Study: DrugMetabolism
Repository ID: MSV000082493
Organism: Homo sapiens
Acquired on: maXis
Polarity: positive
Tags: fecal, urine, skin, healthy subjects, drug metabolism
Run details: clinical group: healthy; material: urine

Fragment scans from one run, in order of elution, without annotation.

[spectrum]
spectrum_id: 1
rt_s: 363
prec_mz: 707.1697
#M/Z;I
707.1705;999
373.1032;128
372.1008;100
447.1245;78
371.1024;77
431.0896;70
365.1346;64
355.0670;58
357.0741;53
356.0752;46
448.1210;45
445.1127;37
299.0690;34
223.0576;33
432.0888;30
225.0439;29
301.0643;26
429.0925;25

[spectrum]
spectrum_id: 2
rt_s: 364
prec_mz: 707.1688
#M/Z;I
707.1694;999
372.0994;100
365.1383;87
447.1175;77
357.0710;70
355.0735;66
373.1029;62
431.0856;61
299.0703;58
371.1041;51
361.0305;51
224.0649;48
429.0823;43
374.0984;35
521.1184;33
375.0902;32
301.0570;31
337.1039;31

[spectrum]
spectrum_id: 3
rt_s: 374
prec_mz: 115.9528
#M/Z;I
92.9445;999
74.9307;702
110.9614;343
75.0493;258
110.9444;226
75.9289;125

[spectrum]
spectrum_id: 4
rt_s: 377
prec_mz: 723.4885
#M/Z;I
663.4514;999
664.4581;438
607.3896;325
551.3273;233
495.2628;209
685.4453;208
608.3974;186
665.4647;126
496.2686;78
552.3254;75
609.4007;67
686.4473;60
337.1023;57
687.4536;55
383.1535;45
101.0929;34
608.3408;33
685.3188;33

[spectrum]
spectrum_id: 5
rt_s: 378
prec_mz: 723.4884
#M/Z;I
663.4533;999
664.4565;559
607.3916;479
551.3279;393
685.4368;353
608.3888;197
495.2636;193
665.4580;109
686.4429;97
439.2048;96
552.3323;87
383.1400;75
496.2722;61
440.2068;55
609.3989;50
497.2680;40
251.0456;39
661.8983;25

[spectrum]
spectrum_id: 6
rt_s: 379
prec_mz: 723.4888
#M/Z;I
663.4535;999
664.4557;446
607.3917;365
685.4338;322
551.3289;270
608.3951;217
495.2677;155
552.3286;106
496.2728;102
665.4587;96
686.4402;94
609.3976;58
439.2014;54
383.1422;40
327.0760;29
551.3882;23

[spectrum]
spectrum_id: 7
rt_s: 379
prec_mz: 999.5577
#M/Z;I
337.1050;999
338.1075;295
685.4348;133
686.4469;100
953.0771;44
811.4623;42
339.1121;40
299.0861;32
378.2880;30
286.0168;29
372.1603;29
687.4308;29
609.2617;27
629.1849;25
675.8932;23
337.2322;21
391.7127;21
780.9658;21

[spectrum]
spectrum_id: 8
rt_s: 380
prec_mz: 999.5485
#M/Z;I
337.1061;999
338.1117;281
685.4321;237
686.4517;134
465.3338;46
999.5596;40
390.7057;33
338.0706;30
360.7911;30
774.5253;30
338.1609;29
489.7825;29
901.0588;28
341.0054;27
501.8318;23
631.2902;23
391.2843;22
523.2404;22

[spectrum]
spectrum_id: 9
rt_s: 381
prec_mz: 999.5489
#M/Z;I
337.1055;999
685.4282;171
338.1098;164
339.1126;55
686.4340;55
816.9988;37
151.1457;36
381.8536;28
923.0996;28
821.3488;24
314.1616;23
341.2230;23
460.1590;23
665.5449;23
545.1862;21
335.1796;20

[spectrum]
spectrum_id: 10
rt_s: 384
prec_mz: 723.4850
#M/Z;I
663.4545;999
664.4601;449
607.3918;304
685.4365;199
551.3282;182
495.2654;146
665.4575;115
552.3328;110
608.3945;109
496.2707;69
439.2037;58
686.4376;48
609.3983;31
383.1430;20

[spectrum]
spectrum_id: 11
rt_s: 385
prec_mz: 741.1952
#M/Z;I
299.0624;999
503.1113;571
300.0630;432
429.0898;412
504.1092;346
359.0257;344
355.0681;322
239.0939;293
430.0891;269
505.1038;196
301.0587;192
225.0381;186
281.0508;172
415.0377;172
360.0294;132
167.0525;127
240.0943;127
302.0602;89

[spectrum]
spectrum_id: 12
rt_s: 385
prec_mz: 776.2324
#M/Z;I
371.0993;999
355.0697;918
372.1039;594
356.0743;382
445.1198;326
373.0936;313
223.0644;301
429.0859;293
299.0606;285
503.1046;249
297.0824;241
446.1308;228
359.0343;204
225.0429;180
447.1177;174
285.0078;146
300.0576;146
357.0677;142

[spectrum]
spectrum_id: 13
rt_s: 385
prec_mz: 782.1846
#M/Z;I
782.1896;999
355.0659;215
357.0719;204
124.0822;202
371.0965;195
431.0863;189
299.0606;187
356.0660;169
373.1000;166
447.1113;155
663.4622;153
359.0302;138
446.1287;129
223.0636;109
225.0455;109
267.0031;107
778.2194;104
361.0221;102

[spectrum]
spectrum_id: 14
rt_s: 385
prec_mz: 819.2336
#M/Z;I
371.1039;999
445.1196;684
299.0590;607
355.0682;581
429.0878;578
372.1088;443
505.1117;440
356.0731;370
504.1039;331
300.0677;321
225.0411;318
359.0267;308
223.0684;276
503.1065;273
430.0907;228
297.0863;206
224.0636;199
373.1075;199

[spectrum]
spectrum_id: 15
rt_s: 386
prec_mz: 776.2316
#M/Z;I
371.1014;999
355.0715;897
445.1219;573
223.0622;432
299.0624;432
372.1025;365
356.0724;321
519.1374;291
429.0867;287
446.1221;269
430.0873;191
297.0841;182
447.1187;165
503.1099;161
167.0529;154
373.0989;143
285.0064;137
431.0902;137

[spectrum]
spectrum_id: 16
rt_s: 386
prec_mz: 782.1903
#M/Z;I
782.1813;999
432.0863;259
371.0973;253
299.0555;250
373.0963;189
372.1030;171
355.0715;161
360.0276;158
301.0570;143
357.0689;125
297.0861;122
299.0849;122
369.1176;119
447.1221;116
520.1410;116
337.0347;110
429.0533;110
449.1216;107

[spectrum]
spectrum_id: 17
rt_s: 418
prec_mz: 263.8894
#M/Z;I
262.1302;999
236.9055;143
211.8792;136
235.8967;136
262.1822;133
253.9041;123
180.0656;120
247.1497;106
171.9751;100
207.8666;93
219.8993;93
209.8966;90
240.8683;90
246.8777;86
249.8993;86
218.8958;80
227.8945;80
161.9764;73

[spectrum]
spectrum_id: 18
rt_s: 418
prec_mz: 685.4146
#M/Z;I
625.3890;999
626.3879;645
513.2568;343
569.3167;259
570.3293;248
337.1036;167
514.2543;150
647.3555;138
178.9832;118
257.1064;107
415.0659;101
642.0712;101
185.1536;95
335.0549;92
395.0519;92
636.6166;89
113.1292;86
507.3415;86

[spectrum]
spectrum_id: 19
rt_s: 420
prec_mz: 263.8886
#M/Z;I
262.1339;999
263.8902;554
234.9000;171
253.9056;127
252.9077;103
261.8971;95
258.8843;94
235.8908;91
261.1303;87
245.8776;79
256.8869;64
150.9548;54
220.8703;54
138.9749;52
251.9099;50
236.9061;48
232.8549;45
254.9001;44

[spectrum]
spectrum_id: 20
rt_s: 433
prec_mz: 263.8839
#M/Z;I
262.1342;999
236.8914;133
232.8747;105
224.2364;88
262.1934;85
196.1229;83
139.9855;80
209.8692;78
135.0462;70
171.9731;70
210.8887;70
234.8891;65
192.8766;58
241.9850;58
247.8820;58
249.0592;55
216.8899;53
253.9033;53

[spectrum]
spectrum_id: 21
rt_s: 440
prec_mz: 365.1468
#M/Z;I
157.0673;999
115.0333;970
335.8300;852
162.9757;676
345.8061;647

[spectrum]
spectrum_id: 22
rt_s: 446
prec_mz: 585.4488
#M/Z;I
585.4504;999
540.9944;95
582.2697;92
187.0190;89
173.0269;82
284.1208;82
153.0576;79
168.9900;79
544.9922;79
428.7207;76
362.7805;73
489.7337;73
158.9837;70
496.7464;70
528.9780;70
532.7845;70
449.2209;67
329.8094;63

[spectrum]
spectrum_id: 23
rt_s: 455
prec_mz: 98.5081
#M/Z;I
86.9992;999
96.0043;599
97.0058;196
90.9442;92
78.9792;73
89.9600;52
95.0063;52
77.9962;48
85.9986;46

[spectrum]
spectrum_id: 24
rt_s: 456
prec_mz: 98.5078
#M/Z;I
86.9994;999
77.9917;239
97.0045;207
88.0008;191
96.0061;180
82.9915;106
94.9836;83
83.9922;81
86.0035;78
90.9441;60

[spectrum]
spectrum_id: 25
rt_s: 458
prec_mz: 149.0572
#M/Z;I
149.0588;999
107.9501;172
123.0127;111
118.9440;101
105.0357;98
145.9701;98
113.9580;94
133.9854;94
90.8898;77
84.9557;61
